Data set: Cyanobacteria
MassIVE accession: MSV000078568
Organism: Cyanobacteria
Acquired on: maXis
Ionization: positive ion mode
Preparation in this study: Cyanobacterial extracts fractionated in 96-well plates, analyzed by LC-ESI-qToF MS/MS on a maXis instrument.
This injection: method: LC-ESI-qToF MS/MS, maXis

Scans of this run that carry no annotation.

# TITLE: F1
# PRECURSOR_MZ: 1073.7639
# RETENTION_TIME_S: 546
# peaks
550.359, 10.8
549.359, 34.2
548.355, 100.0
//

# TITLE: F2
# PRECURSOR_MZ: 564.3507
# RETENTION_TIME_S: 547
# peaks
562.414, 60.0
545.776, 58.8
499.149, 62.5
430.907, 81.3
389.231, 60.0
362.921, 100.0
314.163, 66.3
294.946, 63.8
239.089, 65.0
232.067, 61.3
187.146, 61.3
185.099, 60.0
154.076, 77.5
54.024, 65.0
//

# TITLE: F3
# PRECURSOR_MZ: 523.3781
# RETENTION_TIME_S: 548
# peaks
479.807, 9.0
372.238, 75.8
367.269, 10.6
366.264, 41.5
358.041, 8.4
275.046, 7.4
270.207, 8.3
253.199, 12.8
252.195, 100.0
225.200, 8.1
224.198, 33.7
212.129, 10.4
206.050, 8.3
116.069, 7.3
//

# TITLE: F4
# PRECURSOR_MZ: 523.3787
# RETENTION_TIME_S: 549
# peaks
487.361, 14.9
465.679, 14.6
384.270, 20.4
372.303, 13.8
372.237, 70.8
367.274, 15.7
366.266, 36.4
270.321, 14.9
255.061, 14.1
253.197, 40.8
252.194, 100.0
230.133, 18.5
224.198, 52.4
221.111, 14.3
//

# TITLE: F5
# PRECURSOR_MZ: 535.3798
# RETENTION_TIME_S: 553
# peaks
533.341, 12.6
406.227, 33.3
405.223, 100.0
388.217, 17.7
387.213, 70.4
372.224, 10.2
371.216, 11.8
369.207, 8.6
343.222, 7.3
261.143, 9.3
261.105, 8.7
206.087, 10.3
205.082, 67.8
147.116, 7.3
//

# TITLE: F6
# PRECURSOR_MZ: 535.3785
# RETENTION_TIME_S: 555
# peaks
406.225, 31.0
405.221, 100.0
389.223, 14.1
388.223, 35.2
387.212, 83.3
373.196, 28.7
371.219, 24.8
369.205, 12.7
355.189, 13.4
309.222, 14.3
261.147, 27.5
205.082, 73.8
203.101, 13.6
149.094, 18.5
//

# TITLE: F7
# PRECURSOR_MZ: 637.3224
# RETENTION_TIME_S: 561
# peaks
567.277, 33.9
566.281, 24.7
564.266, 54.6
563.266, 100.0
538.254, 22.9
535.263, 27.7
501.232, 19.9
462.212, 23.6
362.930, 21.4
249.133, 19.6
226.955, 28.8
223.119, 20.7
196.978, 19.6
158.961, 26.6
//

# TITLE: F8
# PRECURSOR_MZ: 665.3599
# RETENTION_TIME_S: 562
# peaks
663.444, 4.9
647.322, 4.4
602.285, 5.6
601.280, 12.3
592.296, 17.5
591.293, 44.5
590.282, 38.1
589.281, 100.0
575.298, 8.4
574.291, 4.7
563.286, 6.9
562.288, 21.1
561.286, 59.8
461.233, 6.3
//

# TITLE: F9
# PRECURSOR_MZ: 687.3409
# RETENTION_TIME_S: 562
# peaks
685.477, 5.4
684.440, 8.0
614.271, 6.2
613.268, 7.2
612.262, 33.5
611.262, 100.0
538.234, 4.3
510.199, 4.6
//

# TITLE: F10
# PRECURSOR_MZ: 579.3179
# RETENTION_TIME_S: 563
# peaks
562.277, 65.2
561.275, 97.4
552.258, 45.2
533.241, 70.4
523.270, 43.5
477.264, 49.6
477.229, 53.1
461.234, 100.0
446.888, 45.2
433.238, 64.4
303.184, 46.1
284.084, 45.2
222.992, 54.8
104.057, 48.7
//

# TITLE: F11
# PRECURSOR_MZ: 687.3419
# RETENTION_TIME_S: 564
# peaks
684.424, 4.5
613.267, 9.3
612.263, 41.6
611.263, 100.0
583.257, 9.5
541.226, 4.5
//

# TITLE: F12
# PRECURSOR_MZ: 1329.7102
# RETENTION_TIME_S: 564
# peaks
688.317, 5.5
687.312, 6.3
667.343, 13.1
666.333, 46.3
665.333, 100.0
591.282, 4.5
//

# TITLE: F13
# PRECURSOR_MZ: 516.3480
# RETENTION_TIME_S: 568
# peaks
499.317, 14.8
498.313, 10.8
450.363, 8.5
449.360, 9.2
390.231, 39.8
389.229, 100.0
387.210, 25.4
373.230, 15.7
372.227, 13.0
371.223, 17.8
274.068, 56.1
220.059, 10.1
219.050, 27.6
206.040, 13.0
//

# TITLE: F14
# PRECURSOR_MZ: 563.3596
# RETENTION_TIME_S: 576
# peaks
561.392, 100.0
560.880, 58.4
560.386, 76.4
553.298, 64.0
430.913, 93.2
417.719, 62.9
362.928, 82.0
351.721, 68.5
294.057, 67.4
235.137, 60.7
226.948, 83.1
224.022, 61.8
164.083, 61.8
146.115, 66.3
//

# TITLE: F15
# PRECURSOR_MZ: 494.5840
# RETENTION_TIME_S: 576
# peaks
476.309, 100.0
465.988, 74.7
453.333, 67.6
451.271, 62.0
449.396, 62.0
434.356, 71.8
424.229, 74.7
324.248, 64.8
274.809, 78.9
273.090, 74.7
226.953, 88.7
173.165, 74.7
165.094, 80.2
45.972, 69.0
//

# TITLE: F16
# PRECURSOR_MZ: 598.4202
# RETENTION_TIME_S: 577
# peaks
596.386, 50.8
596.306, 41.2
595.491, 35.8
595.374, 100.0
595.297, 31.0
538.271, 26.2
507.189, 31.6
503.361, 28.3
500.107, 25.7
431.921, 26.7
420.088, 27.3
295.099, 26.2
232.088, 28.3
110.057, 31.0
//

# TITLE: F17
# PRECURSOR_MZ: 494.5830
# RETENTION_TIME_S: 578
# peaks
492.358, 29.1
491.372, 43.7
478.357, 32.2
326.128, 28.6
313.272, 34.2
297.123, 27.1
294.939, 34.7
281.171, 41.7
226.953, 100.0
226.198, 28.6
207.103, 28.6
165.128, 26.1
158.956, 26.6
135.082, 27.6
//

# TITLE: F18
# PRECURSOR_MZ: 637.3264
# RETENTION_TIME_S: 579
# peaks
620.294, 26.2
619.291, 57.9
588.268, 13.8
587.265, 29.9
578.286, 9.8
561.277, 15.6
560.272, 33.4
559.268, 100.0
549.281, 14.3
531.232, 8.9
503.243, 12.5
486.205, 8.0
473.233, 11.9
407.220, 8.7
//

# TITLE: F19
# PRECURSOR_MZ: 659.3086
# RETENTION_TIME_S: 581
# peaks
657.360, 36.5
642.285, 32.5
641.273, 43.4
628.258, 35.5
627.251, 24.1
609.244, 23.0
601.266, 28.0
600.268, 68.0
599.263, 100.0
583.269, 34.7
572.235, 19.8
561.274, 19.8
540.219, 33.1
537.226, 43.7
//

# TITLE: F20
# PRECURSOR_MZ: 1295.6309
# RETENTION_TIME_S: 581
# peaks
661.293, 12.5
660.287, 93.1
659.822, 7.7
659.283, 100.0
657.467, 7.7
657.406, 6.9
651.241, 6.3
637.293, 9.4
621.246, 14.3
619.279, 9.0
611.272, 5.9
605.249, 6.6
465.185, 6.4
456.865, 7.7
//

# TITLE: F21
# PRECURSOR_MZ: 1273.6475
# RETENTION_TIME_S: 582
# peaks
1271.184, 10.6
1241.688, 8.6
1003.565, 9.0
659.284, 29.3
639.299, 11.2
638.309, 49.0
637.303, 100.0
636.615, 9.2
620.291, 9.4
619.288, 28.4
487.278, 9.9
459.259, 11.7
381.010, 9.7
286.064, 9.2
//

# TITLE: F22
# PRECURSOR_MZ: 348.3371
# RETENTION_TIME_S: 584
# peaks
332.253, 61.5
309.115, 67.7
308.160, 89.2
292.816, 56.9
288.764, 80.0
281.910, 69.2
280.277, 58.4
220.101, 84.6
206.136, 100.0
203.078, 84.6
198.173, 64.6
143.090, 61.5
129.987, 69.2
109.097, 67.7
//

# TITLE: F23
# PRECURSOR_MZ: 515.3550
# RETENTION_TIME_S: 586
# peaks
513.317, 11.2
512.329, 19.0
471.820, 9.5
390.233, 12.7
389.229, 26.0
388.221, 25.7
387.216, 100.0
371.217, 22.3
370.208, 22.9
369.207, 35.2
353.194, 10.7
285.113, 12.7
219.094, 14.4
218.091, 11.4
//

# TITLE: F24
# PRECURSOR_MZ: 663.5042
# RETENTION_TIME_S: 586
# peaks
661.461, 100.0
661.292, 30.3
660.454, 28.3
559.338, 20.7
519.329, 22.0
385.073, 19.7
364.226, 17.8
351.214, 22.9
329.177, 17.8
291.197, 19.7
257.100, 17.5
242.242, 18.5
138.142, 17.2
127.034, 18.8
//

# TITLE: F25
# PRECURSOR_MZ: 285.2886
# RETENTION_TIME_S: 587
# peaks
261.255, 79.7
247.233, 69.6
245.867, 71.1
232.871, 63.8
229.214, 68.1
215.206, 73.9
181.157, 68.1
128.065, 73.9
117.083, 100.0
115.074, 65.2
111.114, 68.1
111.082, 60.9
103.075, 68.1
99.077, 62.3
//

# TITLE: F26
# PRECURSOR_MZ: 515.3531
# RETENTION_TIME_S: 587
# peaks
513.380, 12.7
390.232, 7.2
389.227, 37.8
388.216, 15.3
387.214, 100.0
371.214, 21.0
370.210, 11.6
369.201, 35.7
356.195, 7.3
355.189, 17.0
285.109, 12.1
271.171, 7.5
259.130, 9.0
205.081, 9.2
//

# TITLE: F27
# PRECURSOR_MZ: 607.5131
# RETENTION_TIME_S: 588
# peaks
605.436, 22.3
605.383, 29.7
605.318, 20.3
604.405, 20.6
604.323, 18.2
563.315, 17.9
533.416, 100.0
361.199, 30.4
349.236, 17.2
291.153, 23.3
274.189, 18.2
250.224, 17.9
247.142, 17.6
195.133, 17.9
//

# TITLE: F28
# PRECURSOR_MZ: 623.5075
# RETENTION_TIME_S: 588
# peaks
621.467, 83.3
621.417, 53.9
620.278, 69.9
607.415, 56.3
549.415, 55.6
485.404, 52.4
476.341, 79.4
475.340, 91.2
451.342, 100.0
435.373, 46.0
353.167, 46.0
282.313, 60.3
258.282, 44.4
209.137, 44.4
//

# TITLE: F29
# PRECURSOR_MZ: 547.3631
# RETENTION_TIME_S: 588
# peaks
545.298, 55.0
544.390, 89.0
474.386, 53.9
468.406, 66.0
417.224, 73.7
415.132, 55.0
329.256, 57.2
218.097, 55.0
199.071, 58.3
196.161, 100.0
157.864, 55.0
151.072, 53.9
120.035, 68.2
74.108, 59.4
//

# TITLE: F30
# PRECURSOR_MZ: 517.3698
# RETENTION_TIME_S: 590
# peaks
515.387, 8.2
515.350, 6.2
499.340, 6.7
415.280, 6.2
401.267, 6.2
390.233, 32.5
389.229, 100.0
388.213, 26.2
387.214, 85.7
372.228, 6.3
371.218, 38.8
370.204, 15.9
369.205, 24.1
357.206, 6.7
//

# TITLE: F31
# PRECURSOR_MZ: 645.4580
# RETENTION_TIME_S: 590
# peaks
645.464, 19.3
610.328, 12.6
544.113, 10.2
540.859, 10.8
406.009, 9.3
335.279, 13.2
334.279, 31.5
333.341, 9.5
333.276, 100.0
304.144, 9.3
261.152, 9.5
237.145, 10.9
215.101, 9.8
173.070, 9.6
//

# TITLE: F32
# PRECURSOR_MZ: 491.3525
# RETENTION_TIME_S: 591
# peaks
489.319, 55.6
488.833, 45.3
488.332, 64.1
487.906, 38.5
464.772, 38.5
374.240, 37.6
368.144, 41.9
362.439, 50.4
319.146, 100.0
305.253, 38.5
258.195, 37.6
229.123, 42.7
208.103, 41.9
179.096, 50.4
//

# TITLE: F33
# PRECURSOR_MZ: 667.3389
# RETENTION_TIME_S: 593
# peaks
649.302, 54.2
594.280, 25.7
593.274, 42.1
575.264, 48.3
567.291, 41.9
566.287, 100.0
550.289, 36.0
549.284, 84.0
522.296, 27.6
521.286, 34.2
503.243, 73.3
466.234, 30.1
465.228, 43.3
422.244, 33.2
//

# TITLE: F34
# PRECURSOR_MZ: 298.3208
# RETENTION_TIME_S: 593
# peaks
258.282, 45.4
221.233, 54.6
202.032, 63.6
195.120, 45.4
192.866, 64.9
184.889, 100.0
161.976, 72.7
159.934, 49.3
158.961, 49.3
//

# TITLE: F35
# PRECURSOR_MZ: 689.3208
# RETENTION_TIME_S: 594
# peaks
687.404, 12.4
645.295, 13.2
616.263, 15.2
600.254, 15.8
599.256, 16.3
584.233, 12.0
572.267, 14.3
571.269, 37.3
551.281, 13.5
550.290, 51.3
549.287, 100.0
543.276, 21.7
503.252, 14.3
498.233, 13.1
//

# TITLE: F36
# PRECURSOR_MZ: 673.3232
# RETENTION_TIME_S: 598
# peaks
655.321, 62.9
631.493, 38.6
628.249, 71.5
627.255, 72.9
609.250, 65.7
601.278, 65.0
600.265, 82.2
599.264, 100.0
561.305, 38.6
526.191, 46.4
521.199, 53.6
500.227, 52.9
499.210, 51.5
239.114, 42.9
//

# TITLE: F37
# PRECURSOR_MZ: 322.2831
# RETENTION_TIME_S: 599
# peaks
260.079, 56.8
252.872, 100.0
184.889, 60.5
149.900, 69.1
//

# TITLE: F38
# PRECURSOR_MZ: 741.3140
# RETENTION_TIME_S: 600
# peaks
697.411, 12.8
696.279, 17.0
695.277, 19.2
675.303, 15.8
674.300, 51.2
673.294, 100.0
661.258, 14.3
656.298, 14.1
627.255, 15.8
622.247, 11.4
621.240, 43.4
292.087, 11.0
226.949, 11.0
200.948, 11.0
//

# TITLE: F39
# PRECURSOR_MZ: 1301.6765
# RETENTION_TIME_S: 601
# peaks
654.326, 4.2
653.320, 14.8
652.318, 40.6
651.316, 100.0
634.311, 9.1
633.306, 15.8
559.264, 4.9
//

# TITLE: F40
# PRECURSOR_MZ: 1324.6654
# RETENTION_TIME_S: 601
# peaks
675.306, 15.7
674.302, 60.3
673.297, 100.0
651.308, 4.5
//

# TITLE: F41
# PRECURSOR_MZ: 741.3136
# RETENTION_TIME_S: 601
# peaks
697.280, 7.4
696.286, 15.8
695.280, 18.7
676.306, 7.9
675.308, 18.9
674.300, 38.5
674.011, 7.6
673.300, 100.0
656.299, 8.3
651.248, 7.6
622.252, 7.8
621.238, 22.6
599.251, 10.7
319.232, 9.9
//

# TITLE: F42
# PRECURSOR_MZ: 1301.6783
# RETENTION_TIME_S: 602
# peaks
653.324, 11.7
652.320, 46.0
651.318, 100.0
633.301, 7.6
//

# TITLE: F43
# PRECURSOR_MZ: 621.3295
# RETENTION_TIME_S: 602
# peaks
619.412, 12.4
594.272, 22.0
593.273, 25.3
563.288, 16.1
562.287, 78.8
561.287, 100.0
548.271, 12.4
547.267, 14.4
533.268, 14.1
473.239, 12.0
461.232, 23.9
460.217, 19.0
440.376, 13.9
226.946, 21.3
//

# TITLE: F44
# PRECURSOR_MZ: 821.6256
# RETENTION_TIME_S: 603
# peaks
819.535, 86.1
818.242, 66.7
651.335, 90.3
651.317, 90.3
633.301, 100.0
603.092, 65.3
592.387, 75.0
559.270, 87.5
452.346, 66.7
432.086, 70.9
430.906, 72.2
379.912, 65.3
362.185, 65.3
294.941, 65.3
//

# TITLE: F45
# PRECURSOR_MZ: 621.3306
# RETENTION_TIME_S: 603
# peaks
594.275, 9.3
593.275, 12.9
589.279, 4.3
575.266, 5.2
563.291, 8.5
562.288, 42.8
561.285, 100.0
533.255, 15.7
505.222, 6.8
492.251, 4.6
487.245, 5.2
461.233, 26.8
460.222, 16.7
459.219, 5.3
//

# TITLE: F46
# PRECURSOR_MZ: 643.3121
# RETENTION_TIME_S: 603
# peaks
641.327, 36.5
641.253, 38.0
640.418, 100.0
540.883, 55.2
539.253, 41.8
476.226, 50.0
382.110, 37.3
353.271, 41.0
341.226, 38.8
263.153, 35.8
235.103, 36.5
158.974, 33.6
158.046, 39.6
133.087, 43.3
//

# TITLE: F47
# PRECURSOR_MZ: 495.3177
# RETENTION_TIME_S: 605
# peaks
493.590, 14.9
493.373, 39.5
463.774, 14.6
413.270, 16.6
387.854, 17.8
371.219, 43.0
362.928, 59.0
294.940, 20.3
270.306, 15.2
236.221, 18.1
226.952, 100.0
209.009, 16.6
207.101, 24.9
141.057, 14.3
//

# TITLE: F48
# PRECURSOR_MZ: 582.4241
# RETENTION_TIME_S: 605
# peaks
580.420, 47.3
579.916, 100.0
579.336, 42.7
571.407, 44.6
515.905, 42.7
513.043, 42.7
405.321, 44.6
330.061, 43.6
294.948, 54.5
226.952, 41.8
135.082, 52.7
108.076, 46.4
107.967, 43.6
95.051, 51.8
//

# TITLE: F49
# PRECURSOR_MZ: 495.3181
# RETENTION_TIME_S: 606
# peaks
493.798, 33.1
493.232, 39.2
493.077, 34.6
484.725, 39.2
480.968, 41.5
476.530, 33.1
465.168, 34.6
449.383, 41.5
369.223, 32.3
269.275, 33.8
265.795, 33.1
226.948, 100.0
158.959, 33.8
121.099, 33.1
//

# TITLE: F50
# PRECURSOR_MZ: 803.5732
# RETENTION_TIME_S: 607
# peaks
547.392, 7.3
544.332, 8.9
505.265, 7.2
422.885, 6.8
415.276, 9.0
414.267, 20.5
413.326, 7.0
413.265, 100.0
329.151, 7.2
320.859, 7.3
301.141, 25.5
226.948, 7.6
161.026, 6.9
158.964, 6.6
//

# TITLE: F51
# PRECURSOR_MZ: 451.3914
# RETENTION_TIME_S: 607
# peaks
449.315, 11.7
448.359, 14.1
431.305, 11.7
430.359, 13.8
414.268, 30.1
413.267, 100.0
372.216, 12.0
371.318, 11.4
371.283, 16.6
352.879, 12.6
336.836, 11.7
308.167, 18.1
291.214, 15.9
250.177, 14.1
//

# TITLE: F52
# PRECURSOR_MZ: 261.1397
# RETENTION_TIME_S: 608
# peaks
259.152, 100.0
257.202, 90.0
188.032, 92.5
158.951, 100.0
//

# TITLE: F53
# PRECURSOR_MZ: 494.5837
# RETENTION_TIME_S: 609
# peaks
491.287, 28.5
471.788, 30.0
453.791, 43.5
429.103, 34.0
371.217, 30.5
362.922, 30.5
322.165, 55.0
321.167, 57.5
294.940, 53.0
288.915, 30.5
226.948, 100.0
207.103, 48.0
158.962, 43.5
109.101, 28.0
//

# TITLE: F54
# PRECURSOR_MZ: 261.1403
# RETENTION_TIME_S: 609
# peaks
259.285, 66.6
259.200, 69.1
259.178, 56.8
259.149, 48.2
259.092, 100.0
242.124, 51.8
215.881, 45.7
206.153, 48.2
201.100, 51.8
98.916, 48.2
//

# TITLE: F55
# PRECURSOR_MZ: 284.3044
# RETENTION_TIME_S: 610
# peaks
282.280, 89.4
266.280, 93.6
239.148, 83.0
230.789, 97.9
227.862, 100.0
217.885, 78.7
207.137, 97.9
180.179, 74.5
167.144, 80.8
132.919, 91.5
//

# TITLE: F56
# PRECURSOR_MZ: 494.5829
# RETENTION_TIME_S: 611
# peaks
471.795, 37.3
447.301, 42.4
407.953, 45.8
359.263, 43.2
322.175, 44.0
321.166, 100.0
288.912, 43.2
277.210, 44.0
225.164, 44.0
207.108, 35.6
202.962, 36.4
184.888, 39.0
158.962, 70.3
151.037, 35.6
//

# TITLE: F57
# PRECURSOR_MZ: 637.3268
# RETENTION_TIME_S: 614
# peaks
634.487, 26.4
600.269, 27.7
579.298, 46.8
578.291, 100.0
559.265, 40.5
478.229, 48.6
477.225, 29.1
475.211, 23.6
463.202, 46.4
451.241, 30.5
430.920, 45.0
362.930, 70.0
226.952, 70.9
158.963, 56.4
//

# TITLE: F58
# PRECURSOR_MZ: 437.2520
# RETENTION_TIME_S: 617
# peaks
435.347, 59.1
435.316, 100.0
435.223, 65.2
434.353, 51.3
434.296, 75.6
406.213, 45.2
374.214, 50.4
373.223, 46.1
371.165, 60.9
355.213, 58.2
320.861, 98.3
210.767, 54.8
127.035, 45.2
107.050, 47.8
//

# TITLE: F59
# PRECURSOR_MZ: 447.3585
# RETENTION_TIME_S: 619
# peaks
445.369, 100.0
445.247, 59.2
372.230, 59.2
351.202, 65.8
310.996, 82.9
257.214, 59.2
252.869, 59.2
245.103, 67.1
231.152, 68.4
226.959, 69.8
203.104, 60.5
183.074, 64.5
151.013, 61.9
122.060, 57.9
//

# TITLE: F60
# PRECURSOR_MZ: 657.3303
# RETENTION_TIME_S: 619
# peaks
655.521, 28.6
623.387, 31.5
620.200, 26.8
609.069, 28.6
590.494, 30.3
585.280, 59.5
552.937, 28.6
539.237, 100.0
524.220, 29.8
271.021, 27.4
264.139, 30.3
193.140, 33.3
184.887, 32.7
168.092, 28.0
//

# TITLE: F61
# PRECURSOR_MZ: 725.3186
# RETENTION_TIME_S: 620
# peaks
722.507, 6.4
698.297, 8.3
687.928, 5.8
679.282, 15.4
659.315, 14.0
658.307, 43.7
657.302, 100.0
592.810, 5.8
539.242, 6.0
456.853, 5.5
445.071, 6.1
420.062, 5.6
344.244, 5.5
226.939, 5.9
//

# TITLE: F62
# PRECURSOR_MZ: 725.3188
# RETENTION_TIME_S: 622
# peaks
723.518, 7.5
721.503, 6.8
680.291, 7.9
679.287, 12.4
659.314, 17.0
658.306, 47.4
657.304, 100.0
633.229, 6.5
405.221, 6.8
389.201, 6.5
318.927, 7.2
231.137, 7.5
187.155, 6.8
147.077, 6.9
//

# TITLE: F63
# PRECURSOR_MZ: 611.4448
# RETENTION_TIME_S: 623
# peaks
609.449, 43.2
609.389, 40.5
609.310, 100.0
593.419, 40.5
562.305, 39.6
549.280, 43.2
450.244, 47.7
383.025, 48.6
373.945, 43.2
218.992, 39.6
207.098, 40.5
159.079, 43.2
137.133, 42.3
115.111, 39.6
//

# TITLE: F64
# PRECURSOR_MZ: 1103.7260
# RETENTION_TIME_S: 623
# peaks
862.748, 5.4
663.475, 6.0
659.306, 11.4
658.305, 36.5
657.305, 100.0
635.365, 5.4
591.273, 5.4
585.432, 6.0
430.982, 5.9
385.194, 5.9
362.923, 13.0
301.209, 6.1
200.955, 5.8
139.074, 5.4
//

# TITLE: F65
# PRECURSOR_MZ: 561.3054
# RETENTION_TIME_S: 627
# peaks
559.398, 39.5
536.312, 42.1
536.276, 38.1
535.292, 57.5
534.266, 37.3
533.249, 100.0
520.268, 28.7
507.270, 50.7
474.251, 37.3
462.242, 34.3
461.228, 46.2
447.212, 55.6
435.251, 97.7
434.245, 25.0
//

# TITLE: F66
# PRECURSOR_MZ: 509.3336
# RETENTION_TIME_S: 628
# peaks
507.320, 100.0
507.210, 65.7
492.551, 65.7
468.349, 82.1
444.003, 70.2
441.298, 89.6
438.268, 64.2
404.083, 76.1
403.343, 64.2
321.337, 67.2
306.892, 64.2
226.949, 67.2
191.005, 68.6
137.095, 68.6
//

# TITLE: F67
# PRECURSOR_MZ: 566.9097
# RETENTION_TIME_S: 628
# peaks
565.307, 45.4
564.304, 100.0
563.300, 75.0
536.295, 11.5
535.298, 12.3
535.264, 10.2
507.263, 6.8
448.214, 10.6
447.215, 9.4
436.252, 10.3
435.253, 9.5
362.922, 10.3
226.948, 7.9
158.965, 8.0
//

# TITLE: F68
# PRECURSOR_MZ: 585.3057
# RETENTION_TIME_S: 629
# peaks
583.466, 50.6
583.406, 100.0
583.290, 44.1
582.912, 59.1
582.402, 85.0
582.327, 64.5
558.431, 51.6
540.364, 53.8
505.372, 45.2
238.210, 44.1
226.946, 85.0
216.103, 45.2
188.125, 65.6
151.082, 63.5
//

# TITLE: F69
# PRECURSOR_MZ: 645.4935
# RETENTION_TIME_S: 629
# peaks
643.362, 54.0
611.921, 81.9
578.345, 45.9
576.318, 47.7
508.336, 51.3
430.920, 47.7
359.240, 50.4
334.203, 72.9
333.202, 100.0
314.273, 46.8
243.172, 45.0
230.041, 61.2
226.941, 47.7
146.959, 49.6
//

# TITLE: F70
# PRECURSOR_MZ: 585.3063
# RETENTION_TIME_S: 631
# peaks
582.900, 100.0
582.399, 75.2
540.276, 39.3
519.355, 37.6
516.018, 39.3
486.320, 42.7
459.024, 41.9
398.847, 47.0
311.920, 56.4
280.270, 41.9
235.127, 38.5
141.055, 42.7
105.068, 36.8
95.086, 49.6
//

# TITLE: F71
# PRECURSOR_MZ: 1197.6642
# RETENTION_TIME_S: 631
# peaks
657.300, 7.5
637.325, 5.3
636.326, 29.2
635.320, 82.9
634.876, 6.1
586.288, 5.8
585.279, 14.9
565.303, 9.9
564.305, 43.4
563.300, 100.0
562.293, 7.0
561.286, 5.3
362.929, 4.2
226.952, 5.6
//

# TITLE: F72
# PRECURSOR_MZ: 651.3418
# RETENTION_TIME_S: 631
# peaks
631.488, 13.6
608.267, 26.0
607.335, 12.9
607.252, 16.4
586.285, 37.9
585.284, 100.0
579.291, 41.6
578.288, 66.8
549.247, 16.2
535.272, 13.6
477.220, 18.6
463.217, 14.9
447.900, 13.3
435.216, 16.6
//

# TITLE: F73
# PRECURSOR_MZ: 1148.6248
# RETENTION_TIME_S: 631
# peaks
910.899, 4.0
657.302, 4.5
646.470, 4.2
587.284, 6.5
586.285, 42.1
585.282, 100.0
563.297, 15.0
226.949, 5.9
//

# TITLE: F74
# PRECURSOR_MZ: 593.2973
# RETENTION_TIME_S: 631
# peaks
591.399, 30.4
590.455, 23.5
562.288, 26.8
549.286, 50.0
504.251, 80.1
503.242, 100.0
491.200, 18.3
452.222, 20.9
449.264, 22.9
421.248, 18.0
326.107, 18.6
296.245, 18.0
184.887, 20.6
137.098, 21.6
//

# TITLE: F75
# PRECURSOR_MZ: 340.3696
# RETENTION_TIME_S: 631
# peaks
338.343, 75.5
301.077, 100.0
296.091, 93.9
272.988, 87.8
226.279, 83.7
209.176, 71.5
191.090, 75.5
//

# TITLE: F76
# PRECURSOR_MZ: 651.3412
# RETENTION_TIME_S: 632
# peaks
608.264, 16.8
607.260, 12.3
586.287, 31.5
585.284, 100.0
580.291, 8.6
579.294, 15.5
578.286, 65.6
564.265, 8.6
562.285, 8.5
561.282, 9.2
559.290, 9.8
550.266, 8.7
549.253, 10.5
477.228, 9.8
//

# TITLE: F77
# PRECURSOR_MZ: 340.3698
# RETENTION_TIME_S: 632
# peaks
320.068, 53.7
301.205, 56.7
298.139, 64.2
280.297, 52.2
269.137, 52.2
232.974, 55.2
206.147, 56.7
200.069, 58.2
198.111, 53.7
145.016, 73.1
130.137, 100.0
//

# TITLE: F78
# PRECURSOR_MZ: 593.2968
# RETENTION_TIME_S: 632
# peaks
561.279, 20.1
550.293, 17.1
549.288, 31.2
537.260, 27.0
506.240, 16.8
505.255, 28.2
504.249, 96.6
503.240, 100.0
475.250, 39.3
452.217, 18.3
442.892, 18.0
277.140, 16.5
253.164, 17.7
129.058, 17.1
//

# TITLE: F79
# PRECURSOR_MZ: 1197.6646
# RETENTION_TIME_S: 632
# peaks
638.320, 5.8
637.331, 12.3
636.325, 21.0
635.325, 46.1
634.306, 9.4
586.281, 6.3
585.280, 5.7
566.305, 6.8
565.308, 9.1
564.305, 30.0
563.300, 100.0
498.904, 7.4
362.922, 7.4
226.949, 14.3
//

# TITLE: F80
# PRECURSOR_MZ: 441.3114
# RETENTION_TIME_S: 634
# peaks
439.794, 52.3
439.507, 58.1
439.307, 51.2
439.235, 84.9
439.156, 76.7
438.772, 53.5
438.509, 70.9
438.243, 100.0
407.375, 48.8
401.371, 57.0
399.262, 70.9
353.114, 48.8
239.154, 61.6
175.018, 58.1
//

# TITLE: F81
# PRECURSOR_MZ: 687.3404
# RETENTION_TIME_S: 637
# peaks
685.496, 38.0
685.438, 99.5
684.281, 41.5
683.430, 51.5
644.290, 55.0
643.292, 100.0
642.277, 75.5
641.278, 59.7
542.225, 57.3
541.212, 38.6
527.204, 80.1
509.192, 43.3
505.255, 38.0
226.953, 60.2
//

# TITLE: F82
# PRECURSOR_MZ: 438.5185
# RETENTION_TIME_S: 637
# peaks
437.014, 58.7
436.336, 47.5
436.133, 46.2
371.159, 100.0
362.924, 48.7
341.185, 30.0
322.858, 56.2
242.285, 45.0
241.041, 51.2
181.990, 55.0
149.024, 53.7
139.036, 46.2
109.041, 53.7
//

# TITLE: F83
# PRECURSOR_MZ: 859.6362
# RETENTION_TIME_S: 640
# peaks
647.497, 7.2
456.847, 10.7
444.330, 8.4
442.300, 30.5
441.294, 100.0
439.520, 8.1
438.501, 8.3
284.054, 8.4
269.960, 7.1
243.175, 7.7
226.950, 17.1
221.200, 7.9
147.069, 7.3
106.880, 7.7
//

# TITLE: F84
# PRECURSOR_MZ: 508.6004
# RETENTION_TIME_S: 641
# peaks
506.494, 34.8
506.460, 36.2
505.317, 33.3
469.365, 43.5
442.303, 34.8
441.291, 55.1
440.144, 37.7
431.750, 31.9
371.160, 40.6
319.242, 31.2
306.895, 100.0
301.008, 37.0
284.293, 37.0
131.083, 34.8
//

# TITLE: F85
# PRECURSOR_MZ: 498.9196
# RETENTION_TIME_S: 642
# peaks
497.321, 9.3
496.834, 9.0
496.570, 6.5
496.321, 8.2
495.567, 10.3
455.317, 6.7
371.214, 14.1
362.925, 27.9
320.860, 6.3
294.935, 11.1
227.959, 7.8
226.951, 100.0
175.013, 10.9
158.962, 13.3
//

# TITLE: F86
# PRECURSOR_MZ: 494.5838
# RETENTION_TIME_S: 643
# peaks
492.396, 18.4
491.368, 23.1
491.323, 54.3
489.195, 17.1
479.367, 18.8
469.794, 18.8
463.260, 19.2
427.308, 17.5
401.311, 21.4
371.218, 18.8
269.820, 20.9
226.947, 100.0
199.028, 18.8
158.959, 30.3
//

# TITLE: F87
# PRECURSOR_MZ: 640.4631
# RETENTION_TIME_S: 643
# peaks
638.387, 69.9
637.401, 53.7
629.928, 50.5
606.415, 54.8
569.300, 72.0
437.185, 81.7
332.180, 49.5
311.291, 49.5
283.260, 100.0
206.164, 50.5
173.054, 62.4
165.025, 54.8
155.113, 52.7
137.135, 53.7
//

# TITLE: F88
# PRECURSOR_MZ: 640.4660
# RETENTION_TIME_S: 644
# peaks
638.741, 46.1
638.513, 78.6
638.317, 42.7
637.226, 41.0
576.757, 42.7
569.322, 43.6
324.036, 43.6
319.220, 56.4
283.261, 100.0
283.203, 40.2
207.094, 39.3
175.034, 47.0
174.155, 41.9
160.062, 39.3
//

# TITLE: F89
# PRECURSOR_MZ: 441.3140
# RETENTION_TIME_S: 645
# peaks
439.505, 71.0
439.277, 4.4
438.503, 100.0
438.244, 4.0
407.374, 4.1
371.161, 5.1
//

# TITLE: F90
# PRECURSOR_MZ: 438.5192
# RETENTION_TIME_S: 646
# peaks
435.361, 100.0
372.169, 77.1
371.162, 77.1
361.314, 52.7
357.255, 50.0
321.865, 55.4
306.175, 52.7
242.293, 66.2
214.251, 60.8
213.056, 54.1
208.132, 66.2
184.882, 60.8
179.102, 54.1
174.061, 54.1
//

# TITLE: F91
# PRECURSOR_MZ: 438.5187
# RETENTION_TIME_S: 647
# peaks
435.373, 36.0
433.967, 38.8
406.213, 41.7
394.242, 43.1
371.160, 100.0
363.324, 53.2
362.313, 41.7
361.368, 36.0
315.157, 57.6
301.199, 38.8
301.174, 35.3
242.293, 38.1
184.896, 36.0
179.107, 66.9
//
